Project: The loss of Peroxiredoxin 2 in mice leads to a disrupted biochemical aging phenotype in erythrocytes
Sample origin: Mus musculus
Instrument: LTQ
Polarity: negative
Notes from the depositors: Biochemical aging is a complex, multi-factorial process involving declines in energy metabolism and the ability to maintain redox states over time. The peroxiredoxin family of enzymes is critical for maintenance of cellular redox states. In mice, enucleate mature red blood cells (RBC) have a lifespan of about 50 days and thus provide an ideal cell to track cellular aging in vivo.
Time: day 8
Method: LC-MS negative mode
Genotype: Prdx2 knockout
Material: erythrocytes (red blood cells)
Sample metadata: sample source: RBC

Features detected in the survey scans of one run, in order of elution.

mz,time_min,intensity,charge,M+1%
338.1,1.11,2.8e3,-,-
337.0,1.11,1.0e3,-,-
365.3,1.11,9.3e2,-,-
148.2,1.12,6.0e3,-,-
333.6,1.12,1.4e3,-,-
216.1,1.12,1.3e3,-,-
339.2,1.12,1.3e3,-,-
662.9,1.12,1.3e3,-,-
515.0,1.12,1.2e3,-,-
880.1,1.12,9.4e2,-,-
302.3,1.13,2.3e3,-,-
235.1,1.13,1.9e3,-,-
226.2,1.13,1.4e3,-,-
274.9,1.14,1.1e3,-,-
422.9,1.15,2.6e3,-,-
264.2,1.15,1.3e3,-,-
160.3,1.16,2.4e3,-,-
246.1,1.17,1.7e3,-,-
100.2,1.17,2.9e3,-,-
246.7,1.17,1.6e3,-,-
506.4,1.18,1.4e3,-,-
266.4,1.18,1.1e3,-,-
382.3,1.18,1.1e3,1,25
360.1,1.19,2.9e3,1,21
381.1,1.19,1.5e3,-,-
285.2,1.19,1.3e3,-,-
329.2,1.19,1.1e3,-,-
505.9,1.19,1.0e3,1,41
261.0,1.20,2.3e3,-,-
120.3,1.20,2.9e3,-,-
378.1,1.21,4.0e3,1,26
363.2,1.21,9.9e2,-,-
351.4,1.22,1.8e3,1,35
208.1,1.22,1.5e3,-,-
252.0,1.22,1.3e3,-,-
374.7,1.22,1.3e3,-,-
362.2,1.22,1.0e3,-,-
204.1,1.23,1.5e3,-,-
355.1,1.23,1.5e3,-,-
359.0,1.23,1.4e3,-,-
336.9,1.23,9.5e2,-,-
286.2,1.23,1.0e3,-,-
320.4,1.24,4.1e3,1,11
246.3,1.24,1.8e3,1,24
304.1,1.24,1.8e3,1,32
174.2,1.24,1.3e3,-,-
293.2,1.26,1.6e3,-,-
235.1,1.26,1.4e3,-,-
309.1,1.26,1.3e3,-,-
326.2,1.27,3.0e3,1,28
274.9,1.27,1.5e3,1,30
749.2,1.27,1.1e3,-,-
566.2,1.28,1.6e3,-,-
373.5,1.28,1.5e3,-,-
247.0,1.29,1.4e3,-,-
181.1,1.30,3.8e3,-,-
202.2,1.30,1.5e3,-,-
226.1,1.30,1.2e3,-,-
360.2,1.30,9.3e2,-,-
748.2,1.30,2.4e3,-,-
696.3,1.30,1.7e3,-,-
699.8,1.32,3.0e3,1,30
694.1,1.32,2.0e3,1,21
315.8,1.32,1.1e3,-,-
757.9,1.32,1.1e3,1,17
740.1,1.32,1.1e3,-,-
346.7,1.32,1.0e3,-,-
697.7,1.33,6.0e3,-,-
540.1,1.33,4.8e3,-,-
993.6,1.33,4.7e3,-,-
274.2,1.33,4.2e3,-,-
692.1,1.33,2.2e3,1,22
236.2,1.33,1.3e3,-,-
682.1,1.34,3.0e3,-,-
350.2,1.34,1.8e3,-,-
342.8,1.35,9.7e2,-,-
224.1,1.36,4.9e3,-,-
315.1,1.36,1.0e3,-,-
160.3,1.36,2.0e3,-,-
204.4,1.36,1.3e3,-,-
329.4,1.37,1.4e3,-,-
278.1,1.37,1.2e3,-,-
222.8,1.39,8.0e3,-,-
466.0,1.39,4.0e3,1,22
253.5,1.39,7.5e3,-,-
328.2,1.39,1.3e3,-,-
280.4,1.39,1.1e3,-,-
437.0,1.39,1.0e3,-,-
266.9,1.40,6.4e3,1,23
194.1,1.40,4.9e3,-,-
256.2,1.40,4.8e3,-,-
222.2,1.40,2.9e3,-,-
193.1,1.40,2.4e3,-,-
217.0,1.40,2.2e3,-,-
314.7,1.40,1.8e3,-,-
192.2,1.40,1.7e3,-,-
216.2,1.40,1.4e3,-,-
334.6,1.40,1.2e3,-,-
671.2,1.40,1.2e3,1,49
332.2,1.40,1.2e3,-,-
178.3,1.41,4.4e3,-,-
289.1,1.41,1.8e3,-,-
375.2,1.41,1.5e3,-,-
252.4,1.41,1.3e3,-,-
352.1,1.41,1.0e3,-,-
130.2,1.42,6.4e3,-,-
408.0,1.42,1.2e3,-,-
420.2,1.42,2.1e3,1,25
306.1,1.42,1.1e3,-,-
499.9,1.43,1.2e3,-,-
295.2,1.44,1.3e3,-,-
207.0,1.45,4.7e3,-,-
334.3,1.45,1.2e3,-,-
377.0,1.46,7.4e3,1,22
285.3,1.46,1.2e3,-,-
224.1,1.46,1.1e4,1,20
308.2,1.46,1.1e3,-,-
178.1,1.48,1.7e3,-,-
120.4,1.49,4.4e3,-,-
246.0,1.49,1.9e3,-,-
278.2,1.49,1.2e3,-,-
338.8,1.49,9.6e2,-,-
378.2,1.50,1.5e3,-,-
480.2,1.50,1.1e3,-,-
206.3,1.51,1.5e3,-,-
228.0,1.52,6.4e3,-,-
254.5,1.52,1.0e4,-,-
302.2,1.52,3.9e3,1,23
111.3,1.52,3.7e3,-,-
243.2,1.52,2.5e3,-,-
268.2,1.52,1.7e3,-,-
301.1,1.52,1.4e3,-,-
267.2,1.53,4.5e3,-,-
194.4,1.53,2.9e3,-,-
242.1,1.53,1.5e3,-,-
350.9,1.53,1.2e3,-,-
237.1,1.54,1.8e3,-,-
236.6,1.54,1.1e3,-,-
363.2,1.55,2.9e3,-,-
226.2,1.55,1.4e3,-,-
258.4,1.55,1.3e3,-,-
299.3,1.55,1.2e3,-,-
259.1,1.56,2.3e3,-,-
240.1,1.56,1.4e3,-,-
239.1,1.56,1.4e3,-,-
260.1,1.56,1.1e3,-,-
280.5,1.56,1.0e3,-,-
353.1,1.57,2.0e3,-,-
252.4,1.57,1.2e3,-,-
251.1,1.58,1.3e3,-,-
332.7,1.58,1.1e3,-,-
231.1,1.59,1.6e3,-,-
265.1,1.59,1.1e3,-,-
275.0,1.59,1.3e3,-,-
293.2,1.59,1.2e3,-,-
110.2,1.61,1.2e3,-,-
420.2,1.62,2.1e3,1,34
528.9,1.63,4.2e3,-,-
410.0,1.63,1.5e3,1,36
287.0,1.64,1.1e3,-,-
235.1,1.65,1.1e3,-,-
300.5,1.65,1.0e3,-,-
264.1,1.65,1.4e3,-,-
529.9,1.65,9.7e2,-,-
282.5,1.66,2.5e3,-,-
202.2,1.66,1.3e3,-,-
236.2,1.67,2.3e3,-,-
190.2,1.68,3.0e3,-,-
398.2,1.68,2.9e3,-,-
662.0,1.68,2.5e3,1,48
380.9,1.68,1.0e3,-,-
246.9,1.68,1.9e3,-,-
244.2,1.68,1.4e3,-,-
260.3,1.68,1.2e3,-,-
251.0,1.69,2.6e3,-,-
252.2,1.69,1.5e3,-,-
204.2,1.69,1.2e3,-,-
350.4,1.69,1.1e3,-,-
295.2,1.69,1.0e3,-,-
329.6,1.70,1.3e3,-,-
237.0,1.71,1.4e3,-,-
383.2,1.72,9.6e2,-,-
443.0,1.72,2.4e3,-,-
390.0,1.72,1.1e3,-,-
662.1,1.74,2.8e3,1,30
513.1,1.74,2.0e3,-,-
338.4,1.74,1.0e3,-,-
421.0,1.75,1.4e3,1,20
268.6,1.75,1.2e3,-,-
312.7,1.75,1.1e3,-,-
397.2,1.77,1.6e3,1,19
250.8,1.78,1.5e3,-,-
265.1,1.78,1.0e3,-,-
244.8,1.78,2.9e3,-,-
250.3,1.78,1.6e3,-,-
189.1,1.79,3.1e3,-,-
434.2,1.81,5.5e3,-,-
518.9,1.81,1.8e3,1,27
540.8,1.81,1.2e3,-,-
315.5,1.81,9.4e2,-,-
266.6,1.82,1.5e3,-,-
262.4,1.82,1.1e3,-,-
340.3,1.83,1.3e3,-,-
244.7,1.84,2.6e3,-,-
341.3,1.85,2.4e3,-,-
245.1,1.85,2.2e3,-,-
430.0,1.85,1.2e3,-,-
226.1,1.85,1.1e3,-,-
193.1,1.85,6.5e3,-,-
192.1,1.85,1.2e3,-,-
329.1,1.85,1.1e3,-,-
294.9,1.86,1.0e3,-,-
299.2,1.87,1.1e3,-,-
443.1,1.88,1.7e3,-,-
323.8,1.88,1.4e3,-,-
233.2,1.88,4.8e3,-,-
239.1,1.88,2.0e3,-,-
272.1,1.88,1.7e3,-,-
276.2,1.88,1.2e3,-,-
444.2,1.88,1.0e3,-,-
218.0,1.89,1.2e4,-,-
367.3,1.89,5.5e3,1,35
344.3,1.89,3.7e3,-,-
170.3,1.89,3.6e3,-,-
217.1,1.89,3.4e3,-,-
208.1,1.89,2.7e3,-,-
268.0,1.89,2.1e3,-,-
383.2,1.89,1.7e3,1,32
216.2,1.89,1.7e3,-,-
540.6,1.89,1.6e3,1,24
343.0,1.89,1.1e3,-,-
316.9,1.90,2.8e3,-,-
246.6,1.90,1.8e3,-,-
210.1,1.90,1.4e3,-,-
359.2,1.90,1.3e3,-,-
562.2,1.90,1.1e3,1,42
451.1,1.91,1.5e3,-,-
366.3,1.91,1.3e3,-,-
267.3,1.91,1.2e3,-,-
551.0,1.91,1.2e3,-,-
528.9,1.92,5.0e3,-,-
363.1,1.92,1.0e3,-,-
518.9,1.93,2.1e3,-,-
479.0,1.93,1.0e3,-,-
295.2,1.94,3.3e3,1,30
434.0,1.94,1.8e3,-,-
377.1,1.94,1.7e3,-,-
329.9,1.94,9.5e2,-,-
223.1,1.94,4.3e3,-,-
443.0,1.94,2.6e3,1,41
221.1,1.94,2.3e3,-,-
328.9,1.95,1.4e3,-,-
312.3,1.97,1.1e3,-,-
528.9,1.97,5.0e3,1,25
264.2,1.97,1.2e3,-,-
178.1,1.98,1.3e4,-,-
203.0,1.98,2.1e3,-,-
266.4,1.98,1.3e3,-,-
194.1,1.98,1.2e3,-,-
333.6,2.00,1.7e3,-,-
251.0,2.00,1.1e3,-,-
372.8,2.00,1.3e3,-,-
363.1,2.00,1.3e3,-,-
170.2,2.01,2.8e3,-,-
205.1,2.01,2.5e3,-,-
267.1,2.01,1.4e3,-,-
299.4,2.01,9.4e2,-,-
378.5,2.01,9.4e2,-,-
523.7,2.02,9.4e2,-,-
132.2,2.03,3.9e3,-,-
334.6,2.03,1.0e3,-,-
391.0,2.03,9.6e2,-,-
443.0,2.04,1.0e4,1,21
156.3,2.04,1.5e3,-,-
282.5,2.05,2.0e3,-,-
363.4,2.06,1.1e3,-,-
262.5,2.07,1.2e3,-,-
246.1,2.07,2.0e3,-,-
427.1,2.07,1.8e3,1,32
465.2,2.07,1.5e3,-,-
445.2,2.07,1.1e3,-,-
216.5,2.07,1.0e3,-,-
138.1,2.08,4.8e3,-,-
250.6,2.08,2.1e3,-,-
326.6,2.08,9.5e2,-,-
204.3,2.09,1.4e3,-,-
328.7,2.09,1.3e3,-,-
312.5,2.09,1.1e3,-,-
285.3,2.09,1.1e3,-,-
228.9,2.10,5.0e3,-,-
222.0,2.11,4.6e3,-,-
316.8,2.11,2.2e3,-,-
251.0,2.11,1.5e3,-,-
364.9,2.11,1.2e3,-,-
483.2,2.11,1.1e3,-,-
485.1,2.12,1.2e3,-,-
278.3,2.14,1.4e3,-,-
307.7,2.14,1.3e3,-,-
299.3,2.14,1.3e3,-,-
938.8,2.14,3.3e3,-,-
647.8,2.14,3.0e3,1,55
221.2,2.14,1.8e3,-,-
329.3,2.14,1.7e3,-,-
293.2,2.14,1.6e3,-,-
378.9,2.14,1.2e3,-,-
301.0,2.14,1.1e3,-,-
265.2,2.14,1.1e3,-,-
475.7,2.14,1.1e3,-,-
247.9,2.14,9.4e2,-,-
269.3,2.15,1.2e4,-,-
439.3,2.15,8.5e3,1,32
241.2,2.15,4.8e3,-,-
292.0,2.15,4.1e3,-,-
244.2,2.15,3.4e3,-,-
478.5,2.15,3.2e3,1,35
477.7,2.15,2.6e3,-,-
252.4,2.15,2.3e3,-,-
268.5,2.15,2.2e3,-,-
835.0,2.15,2.1e3,-,-
271.2,2.15,1.7e3,-,-
833.6,2.15,1.6e3,-,-
456.4,2.15,1.3e3,-,-
333.0,2.15,1.3e3,-,-
462.3,2.15,1.0e3,-,-
415.1,2.16,5.9e3,-,-
225.3,2.16,2.5e3,-,-
647.0,2.16,2.4e3,-,-
224.4,2.16,2.2e3,-,-
834.5,2.16,1.9e3,-,-
240.3,2.16,1.7e3,-,-
259.2,2.16,1.6e3,-,-
306.1,2.16,1.4e3,-,-
859.2,2.16,1.1e3,-,-
323.1,2.16,1.0e3,-,-
438.2,2.17,1.1e3,-,-
331.1,2.17,9.9e2,-,-
315.4,2.17,9.7e2,-,-
206.3,2.17,3.7e3,-,-
427.2,2.17,1.6e3,-,-
293.0,2.17,1.3e3,-,-
307.2,2.17,1.0e3,-,-
670.3,2.18,1.3e3,-,-
455.2,2.18,1.1e3,-,-
314.3,2.19,1.2e3,-,-
218.2,2.19,1.2e3,-,-
291.4,2.20,1.8e3,-,-
246.9,2.20,1.4e3,-,-
142.3,2.21,1.4e3,-,-
328.2,2.22,1.1e3,-,-
381.2,2.23,2.4e3,1,16
417.2,2.23,1.8e3,-,-
418.2,2.23,1.0e3,-,-
204.2,2.23,9.7e2,-,-
192.1,2.23,5.3e3,-,-
193.1,2.23,1.6e3,-,-
216.2,2.24,1.1e3,-,-
236.2,2.24,1.0e3,-,-
237.0,2.24,9.7e2,-,-
784.2,2.25,2.6e3,1,28
313.7,2.25,9.9e2,-,-
380.1,2.25,9.6e2,-,-
191.1,2.26,3.6e3,-,-
250.3,2.26,1.5e3,-,-
286.9,2.26,1.1e3,-,-
233.8,2.26,9.5e2,-,-
273.0,2.26,1.1e3,-,-
156.2,2.29,1.7e3,-,-
240.5,2.29,1.3e3,-,-
246.8,2.29,1.3e3,-,-
419.1,2.30,1.2e3,-,-
252.6,2.31,9.9e2,-,-
391.0,2.33,2.6e3,1,28
251.0,2.34,2.0e3,-,-
246.1,2.35,1.9e3,-,-
391.2,2.35,9.7e2,-,-
383.2,2.36,4.7e3,1,23
272.3,2.36,1.3e3,-,-
298.3,2.36,1.2e3,-,-
480.1,2.36,1.1e3,-,-
286.6,2.37,1.4e3,-,-
338.5,2.39,1.1e3,-,-
305.4,2.39,9.5e2,-,-
306.2,2.40,1.1e3,-,-
365.1,2.40,1.0e3,-,-
295.2,2.41,1.7e3,-,-
312.4,2.41,1.5e3,-,-
300.6,2.42,1.1e3,-,-
313.4,2.43,1.2e3,-,-
274.2,2.43,9.4e2,-,-
210.1,2.44,1.7e3,-,-
476.1,2.44,1.1e3,-,-
238.1,2.45,3.3e3,-,-
206.2,2.45,2.5e3,-,-
326.3,2.45,1.1e3,-,-
580.9,2.46,1.5e3,-,-
307.3,2.46,1.3e3,-,-
558.8,2.46,9.6e3,1,33
280.1,2.46,2.2e3,-,-
561.9,2.46,1.3e3,-,-
244.2,2.46,1.3e3,-,-
